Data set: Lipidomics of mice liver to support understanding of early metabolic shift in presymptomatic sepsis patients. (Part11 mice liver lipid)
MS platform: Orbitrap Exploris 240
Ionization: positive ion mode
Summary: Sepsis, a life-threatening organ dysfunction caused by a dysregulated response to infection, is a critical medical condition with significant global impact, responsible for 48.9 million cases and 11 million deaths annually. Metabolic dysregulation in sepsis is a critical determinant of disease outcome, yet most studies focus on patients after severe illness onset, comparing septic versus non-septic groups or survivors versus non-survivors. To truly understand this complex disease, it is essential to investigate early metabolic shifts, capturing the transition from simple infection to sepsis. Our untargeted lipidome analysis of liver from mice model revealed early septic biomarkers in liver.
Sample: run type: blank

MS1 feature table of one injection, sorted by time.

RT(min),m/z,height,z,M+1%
15.63,1071.791,5.8e4,-,-
15.63,770.566,4.8e4,-,-
15.65,1259.398,1.8e5,1,86
15.65,1243.360,8.3e4,1,118
15.65,755.553,6.6e4,-,-
15.65,406.389,5.0e4,-,-
15.66,775.565,5.5e4,-,-
15.66,861.631,4.7e4,-,-
15.68,858.452,6.6e4,-,-
15.68,914.347,5.0e4,-,-
15.69,796.740,1.2e5,1,63
15.69,792.577,9.5e4,-,-
15.69,477.301,6.1e4,-,-
15.69,784.574,6.1e4,-,-
15.69,776.233,5.2e4,3,170
15.69,294.867,5.0e4,-,-
15.69,585.109,4.7e4,-,-
15.70,768.706,7.9e4,-,-
15.70,806.597,6.3e4,-,-
15.70,749.548,5.9e4,-,-
15.71,745.628,1.7e5,1,53
15.71,761.606,8.4e4,1,56
15.71,789.079,6.3e4,-,-
15.71,732.447,4.7e4,-,-
15.72,718.529,7.6e4,-,-
15.72,751.557,7.5e4,-,-
15.72,954.274,6.7e4,-,-
15.72,952.773,6.2e4,2,158
15.73,870.740,7.7e4,-,-
15.73,1042.769,7.1e4,-,-
15.73,891.665,6.0e4,-,-
15.73,658.477,5.0e4,-,-
15.73,1100.810,4.9e4,-,-
15.74,766.693,8.4e4,-,-
15.74,895.000,6.6e4,-,-
15.74,529.414,5.5e4,-,-
15.74,821.603,5.2e4,-,-
15.74,848.628,5.2e4,-,-
15.76,767.562,7.4e4,-,-
15.76,766.560,6.3e4,-,-
15.77,740.882,5.2e4,-,-
15.77,972.388,5.0e4,-,-
15.78,867.783,6.2e4,-,-
15.78,978.761,5.3e4,-,-
15.78,793.580,4.7e4,-,-
15.79,871.739,1.0e5,1,60
15.79,806.593,7.3e4,-,-
15.79,866.780,6.2e4,-,-
15.79,875.696,6.0e4,-,-
15.79,601.374,5.1e4,-,-
15.80,731.536,9.0e4,-,-
15.80,768.564,7.9e4,-,-
15.80,491.309,6.9e4,-,-
15.80,703.214,5.4e4,-,-
15.81,792.707,1.0e5,-,-
15.81,847.619,6.0e4,-,-
15.81,895.335,5.7e4,-,-
15.81,759.647,5.2e4,-,-
15.82,1062.780,7.5e4,-,-
15.82,869.649,6.1e4,-,-
15.82,926.803,4.7e4,-,-
15.83,762.561,8.6e4,-,-
15.84,1332.414,1.2e5,1,113
15.84,1142.368,7.9e4,1,100
15.84,797.662,6.3e4,-,-
15.84,585.443,5.0e4,-,-
15.85,1318.382,9.6e4,1,111
15.85,482.856,8.6e4,-,-
15.85,755.695,7.4e4,-,-
15.85,1035.681,6.4e4,-,-
15.85,972.723,4.9e4,-,-
15.86,745.548,1.3e5,-,-
15.86,752.750,1.0e5,-,-
15.86,239.008,8.5e4,-,-
15.86,889.711,6.7e4,-,-
15.86,875.318,5.1e4,-,-
15.88,774.732,9.9e4,-,-
15.88,782.578,8.2e4,-,-
15.88,730.704,5.9e4,-,-
15.88,459.361,5.7e4,-,-
15.88,425.365,5.4e4,-,-
15.88,408.919,5.3e4,-,-
15.88,953.581,4.8e4,-,-
15.89,759.566,2.0e5,-,-
15.89,440.358,2.0e5,-,-
15.89,741.546,1.5e5,-,-
15.89,767.561,1.3e5,-,-
15.89,777.571,1.3e5,-,-
15.89,718.528,1.1e5,-,-
15.89,708.723,1.0e5,-,-
15.89,828.607,1.0e5,-,-
15.89,875.986,8.8e4,-,-
15.89,587.868,8.7e4,-,-
15.89,801.587,8.0e4,-,-
15.89,820.600,7.6e4,-,-
15.89,498.901,7.5e4,-,-
15.89,1020.698,7.4e4,-,-
15.89,560.871,7.3e4,-,-
15.89,615.487,7.1e4,-,-
15.89,665.461,6.7e4,-,-
15.89,500.321,6.3e4,-,-
15.89,823.678,6.1e4,-,-
15.89,659.480,6.1e4,-,-
15.89,387.214,5.8e4,-,-
15.90,724.040,1.3e5,-,-
15.90,754.692,1.2e5,-,-
15.90,835.617,1.2e5,1,62
15.90,868.645,1.2e5,-,-
15.90,896.769,1.1e5,-,-
15.90,753.560,1.0e5,-,-
15.90,855.968,9.9e4,-,-
15.90,808.593,9.3e4,-,-
15.90,811.603,9.2e4,-,-
15.90,584.438,8.1e4,-,-
15.90,726.532,7.6e4,-,-
15.90,1043.271,7.6e4,-,-
15.90,884.755,7.2e4,-,-
15.90,553.408,7.1e4,-,-
15.90,554.427,6.7e4,-,-
15.90,914.677,6.5e4,-,-
15.90,466.374,6.4e4,-,-
15.90,836.769,6.2e4,-,-
15.90,576.535,5.0e4,-,-
15.91,1388.176,2.0e5,1,94
15.91,424.363,1.9e5,-,-
15.91,770.706,1.6e5,1,45
15.91,772.567,1.6e5,-,-
15.91,710.521,1.1e5,-,-
15.91,543.842,1.0e5,-,-
15.91,607.458,9.9e4,-,-
15.91,453.343,9.7e4,-,-
15.91,573.359,9.5e4,-,-
15.91,817.943,9.4e4,-,-
15.91,623.804,8.9e4,-,-
15.91,717.440,8.8e4,-,-
15.91,996.604,7.3e4,-,-
15.91,232.897,7.2e4,-,-
15.91,227.450,7.0e4,-,-
15.91,755.553,6.8e4,-,-
15.91,818.723,6.4e4,-,-
15.91,656.618,6.2e4,-,-
15.91,781.708,5.8e4,-,-
15.91,792.580,5.7e4,-,-
15.91,659.513,5.7e4,-,-
15.91,743.213,5.5e4,-,-
15.91,695.521,5.4e4,-,-
15.92,701.859,1.5e5,-,-
15.92,714.527,1.3e5,-,-
15.92,836.957,1.3e5,-,-
15.92,584.473,1.2e5,-,-
15.92,602.449,1.2e5,-,-
15.92,984.727,1.1e5,1,92
15.92,267.003,1.1e5,-,-
15.92,803.589,1.0e5,-,-
15.92,776.572,9.5e4,-,-
15.92,746.558,9.3e4,-,-
15.92,643.819,9.2e4,-,-
15.92,837.291,8.8e4,-,-
15.92,643.151,8.5e4,-,-
15.92,565.855,6.5e4,-,-
15.92,363.310,6.4e4,-,-
15.92,585.109,6.2e4,-,-
15.93,784.721,2.0e5,1,29
15.93,751.556,8.6e4,-,-
15.93,1013.749,7.1e4,-,-
15.94,777.235,8.6e4,-,-
15.94,775.566,8.0e4,-,-
15.94,661.494,7.9e4,-,-
15.94,797.928,7.1e4,-,-
15.94,391.284,6.4e4,-,-
15.94,728.870,5.8e4,-,-
15.94,436.399,5.8e4,-,-
15.94,584.358,5.7e4,-,-
15.95,767.064,7.1e4,-,-
15.95,674.504,7.0e4,-,-
15.95,714.641,6.5e4,-,-
15.95,447.346,6.1e4,-,-
15.95,541.451,5.9e4,-,-
15.95,1101.314,5.6e4,-,-
15.96,789.575,1.4e5,-,-
15.96,1007.724,1.2e5,-,-
15.96,780.708,9.4e4,-,-
15.96,768.562,8.7e4,-,-
15.96,661.247,7.2e4,-,-
15.96,450.415,6.1e4,-,-
15.96,1042.768,6.0e4,2,92
15.96,255.157,5.4e4,-,-
15.97,731.659,8.6e4,-,-
15.97,1035.681,7.4e4,-,-
15.97,1024.621,6.8e4,-,-
15.98,272.944,1.5e5,-,-
15.98,898.770,1.4e5,-,-
15.98,903.726,1.4e5,1,52
15.98,743.546,1.0e5,-,-
15.98,840.621,9.4e4,-,-
15.98,954.833,7.3e4,-,-
15.98,783.575,6.9e4,-,-
15.98,498.901,6.7e4,-,-
15.98,898.666,6.1e4,-,-
15.98,672.527,5.5e4,-,-
